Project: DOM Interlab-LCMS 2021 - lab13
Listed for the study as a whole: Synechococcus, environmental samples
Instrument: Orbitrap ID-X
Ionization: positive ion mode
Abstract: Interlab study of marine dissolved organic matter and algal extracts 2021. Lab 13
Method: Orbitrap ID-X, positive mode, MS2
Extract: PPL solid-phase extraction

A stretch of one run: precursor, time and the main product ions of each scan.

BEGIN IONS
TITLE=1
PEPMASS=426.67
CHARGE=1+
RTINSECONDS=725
81.15 120
105.14 261
109.21 119
121.15 177
139.21 123
149.21 311
163.24 999
173.54 157
203.31 117
229.37 753
243.40 225
293.50 242
345.55 147
363.58 176
377.49 173
377.57 122
377.61 143
385.62 223
409.66 77
426.65 99
END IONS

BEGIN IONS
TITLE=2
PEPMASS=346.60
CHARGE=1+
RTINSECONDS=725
81.15 37
95.18 36
177.34 36
195.37 243
201.36 35
219.39 39
237.42 116
247.41 74
265.44 317
266.45 47
269.48 49
283.47 999
284.48 116
297.50 257
298.51 37
331.55 86
END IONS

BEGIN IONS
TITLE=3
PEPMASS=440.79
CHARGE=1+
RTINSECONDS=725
69.14 66
71.16 172
73.14 75
85.19 231
89.15 999
109.21 97
129.22 83
133.22 513
133.23 86
142.19 102
173.54 105
174.25 221
177.29 164
229.44 137
283.46 258
359.54 75
423.75 831
424.76 148
440.71 40
440.77 50
440.80 43
END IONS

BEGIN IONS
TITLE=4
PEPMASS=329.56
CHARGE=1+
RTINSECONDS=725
81.15 118
95.18 157
97.16 109
109.21 99
113.17 104
121.22 93
125.18 102
177.34 99
195.37 480
211.36 89
237.42 183
247.41 164
265.44 652
281.49 228
283.47 999
284.48 109
END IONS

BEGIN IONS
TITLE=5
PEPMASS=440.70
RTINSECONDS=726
71.16 225
83.17 120
85.19 271
89.15 999
109.21 124
119.20 137
129.22 178
133.22 490
133.23 130
165.25 144
173.54 147
174.25 386
177.29 204
283.46 267
359.54 122
391.60 270
405.67 81
423.66 128
423.70 78
423.75 782
424.76 135
440.67 70
440.71 70
END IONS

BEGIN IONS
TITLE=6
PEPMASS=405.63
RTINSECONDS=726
69.14 169
81.15 140
95.18 178
107.19 149
109.21 182
121.22 154
125.22 160
153.24 136
203.33 250
277.49 294
309.55 256
313.49 146
349.44 162
365.50 140
373.57 177
405.63 999
405.66 684
405.72 76
405.76 82
END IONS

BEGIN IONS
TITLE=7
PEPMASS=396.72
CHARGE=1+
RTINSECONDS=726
71.16 271
85.19 254
89.15 999
95.18 63
109.21 64
130.22 107
133.22 558
151.25 63
173.54 144
173.55 62
177.29 109
229.44 109
239.39 329
347.53 72
352.54 72
365.59 71
379.68 918
380.69 224
396.67 32
END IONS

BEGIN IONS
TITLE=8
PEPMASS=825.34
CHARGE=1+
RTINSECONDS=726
95.18 38
109.21 45
127.06 22
135.21 32
141.27 93
144.85 25
155.26 251
156.26 36
173.54 377
173.55 60
173.83 28
223.43 142
251.45 118
267.32 29
295.34 35
311.57 35
313.58 417
314.59 151
325.56 244
326.56 128
342.92 36
381.54 36
394.82 34
522.59 43
539.82 55
540.83 37
564.03 999
565.03 785
587.89 35
677.22 39
727.90 34
END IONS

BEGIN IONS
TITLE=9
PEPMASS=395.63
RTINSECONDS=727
71.16 241
81.15 177
85.19 188
89.15 999
95.18 252
109.21 241
121.22 190
133.22 564
173.54 450
239.39 310
287.45 199
347.53 278
352.54 357
363.58 328
379.68 946
395.61 724
395.63 414
END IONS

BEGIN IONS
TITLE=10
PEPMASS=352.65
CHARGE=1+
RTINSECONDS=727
71.16 246
81.15 55
83.17 76
85.19 275
89.15 999
95.18 54
130.22 114
133.22 428
151.25 63
173.54 59
177.29 111
195.32 510
289.47 66
321.52 74
335.61 828
336.62 159
END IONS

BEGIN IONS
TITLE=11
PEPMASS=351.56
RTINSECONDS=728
71.16 202
85.19 195
89.15 999
95.18 337
123.20 220
133.22 439
149.24 181
163.24 594
195.32 473
231.40 190
259.43 257
287.45 319
291.48 204
319.51 416
335.61 920
351.56 590
END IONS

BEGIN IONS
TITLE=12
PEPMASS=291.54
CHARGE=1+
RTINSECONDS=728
57.13 455
71.16 363
83.17 36
85.19 310
89.15 999
93.16 32
95.18 21
107.18 51
107.19 27
130.22 115
133.22 228
149.28 21
151.25 371
173.54 44
251.30 20
291.48 48
291.52 43
END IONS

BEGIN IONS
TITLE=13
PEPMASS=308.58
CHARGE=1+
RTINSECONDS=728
59.11 88
69.14 40
71.16 332
81.15 49
85.19 281
89.15 999
107.18 53
109.21 49
121.22 40
130.22 62
133.22 303
151.25 813
173.55 49
277.45 74
277.49 87
291.54 420
END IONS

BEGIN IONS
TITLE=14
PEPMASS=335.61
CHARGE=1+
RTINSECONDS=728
71.16 261
81.15 131
85.19 252
89.15 999
95.18 129
133.22 335
145.19 66
173.27 129
195.32 299
243.42 157
271.44 348
275.47 115
303.50 436
304.50 125
317.53 147
335.55 565
335.57 116
END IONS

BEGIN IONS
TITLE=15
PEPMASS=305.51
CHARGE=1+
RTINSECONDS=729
67.12 363
71.16 368
81.11 152
81.15 552
89.15 771
95.18 497
107.19 351
109.21 431
119.20 330
121.22 418
123.20 459
137.23 433
151.25 748
173.54 660
275.44 487
275.47 999
291.54 390
END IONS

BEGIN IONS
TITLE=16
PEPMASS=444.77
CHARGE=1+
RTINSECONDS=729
89.15 375
95.18 116
109.21 129
121.18 343
133.22 270
165.25 339
173.54 119
199.27 255
209.32 157
233.42 123
277.49 153
299.46 303
311.60 105
315.49 999
316.50 143
395.67 89
399.65 498
400.65 80
427.67 50
427.73 662
428.73 136
444.68 299
444.72 55
444.78 106
444.82 112
444.86 122
END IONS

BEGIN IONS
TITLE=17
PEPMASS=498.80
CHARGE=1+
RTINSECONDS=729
83.17 165
89.15 183
95.18 169
100.21 435
101.17 999
109.21 254
133.22 215
133.23 164
173.54 391
199.27 193
283.46 221
299.46 270
371.59 403
385.58 182
399.65 494
417.64 275
431.67 104
449.70 227
463.73 132
463.76 228
463.80 106
498.75 117
498.78 173
END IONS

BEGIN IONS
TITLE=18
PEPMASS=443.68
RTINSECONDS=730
83.17 84
89.15 236
95.18 73
101.20 75
109.21 113
121.18 138
133.22 113
145.27 73
146.85 33
165.25 164
199.27 290
209.32 84
223.35 81
299.46 372
315.49 405
399.65 566
427.73 300
443.64 106
443.68 999
443.72 42
443.77 150
END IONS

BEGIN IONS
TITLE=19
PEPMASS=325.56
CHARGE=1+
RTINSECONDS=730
81.15 205
85.11 73
85.15 121
95.18 328
107.19 108
109.21 185
119.20 99
133.23 111
137.23 607
141.23 223
151.26 124
155.26 125
177.30 103
275.47 341
293.50 999
294.51 112
307.53 151
END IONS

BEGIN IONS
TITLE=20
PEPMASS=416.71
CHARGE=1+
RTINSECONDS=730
115.15 55
199.27 206
207.34 135
289.50 337
299.46 250
299.50 128
307.53 260
317.53 800
318.53 140
321.56 199
331.56 143
335.55 999
336.56 176
349.58 563
367.61 359
381.64 145
399.65 225
399.67 78
416.66 87
END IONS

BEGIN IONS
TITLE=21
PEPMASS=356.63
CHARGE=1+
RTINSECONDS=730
81.15 45
89.15 154
93.16 78
95.18 45
107.19 47
109.21 46
121.18 447
133.22 124
133.23 41
139.21 60
165.25 332
193.31 49
209.32 47
227.35 999
228.36 118
307.53 45
END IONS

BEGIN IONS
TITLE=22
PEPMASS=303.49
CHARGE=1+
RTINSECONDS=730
81.15 113
95.18 117
143.23 102
145.25 120
147.23 131
157.26 215
159.24 148
161.26 328
173.27 327
175.25 387
211.32 105
225.39 128
243.42 312
253.41 319
271.44 999
303.50 278
END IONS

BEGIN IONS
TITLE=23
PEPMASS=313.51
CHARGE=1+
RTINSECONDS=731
69.14 100
83.17 78
95.18 128
109.21 93
151.26 93
165.25 99
165.29 86
207.34 396
217.41 93
235.44 135
245.43 81
249.40 999
263.46 577
281.45 429
281.49 304
299.52 94
313.68 51
END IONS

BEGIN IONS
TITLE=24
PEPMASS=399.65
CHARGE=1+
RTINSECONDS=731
83.17 202
99.08 105
101.20 140
125.12 54
142.26 43
143.15 138
173.54 24
199.27 999
200.27 54
225.31 20
240.34 33
243.34 38
299.46 758
300.46 88
399.65 241
END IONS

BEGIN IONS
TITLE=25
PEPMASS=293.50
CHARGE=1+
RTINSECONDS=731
57.13 180
67.12 169
81.15 305
95.14 228
95.18 420
109.21 276
119.20 196
137.23 295
149.17 53
151.26 325
155.26 177
173.54 190
219.36 229
261.44 198
275.47 340
293.50 999
293.54 202
END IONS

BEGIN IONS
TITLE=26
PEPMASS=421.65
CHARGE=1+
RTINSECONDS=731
121.09 5
141.23 10
147.13 204
203.25 31
221.27 86
321.46 271
322.47 26
373.57 12
421.65 999
421.70 9
421.72 8
END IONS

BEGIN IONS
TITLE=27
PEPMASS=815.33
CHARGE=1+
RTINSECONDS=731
101.20 29
143.15 38
173.54 46
199.27 380
200.27 55
243.34 27
299.46 473
300.46 86
399.65 999
400.65 287
421.65 23
END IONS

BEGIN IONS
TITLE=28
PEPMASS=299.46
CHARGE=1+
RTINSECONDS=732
57.13 999
69.14 328
81.15 304
83.17 496
95.18 353
99.08 148
109.21 278
121.22 284
143.15 140
173.54 308
199.27 817
203.38 493
221.41 407
249.43 934
263.46 288
267.46 603
285.49 888
299.46 438
END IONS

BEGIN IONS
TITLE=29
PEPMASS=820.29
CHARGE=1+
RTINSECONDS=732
120.21 20
146.84 30
146.85 33
147.13 79
153.89 24
173.54 39
184.79 23
191.60 23
191.88 24
201.28 25
220.57 24
221.27 47
224.97 23
259.35 26
321.46 126
322.47 39
346.77 34
421.65 999
422.65 334
628.76 28
726.88 28
END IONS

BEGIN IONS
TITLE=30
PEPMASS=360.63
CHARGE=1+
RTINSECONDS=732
81.15 331
95.18 270
109.21 257
121.22 147
123.24 166
135.25 231
151.26 140
215.39 554
233.42 556
235.44 133
261.44 203
265.48 999
266.48 178
267.50 137
279.47 332
311.53 337
360.72 106
END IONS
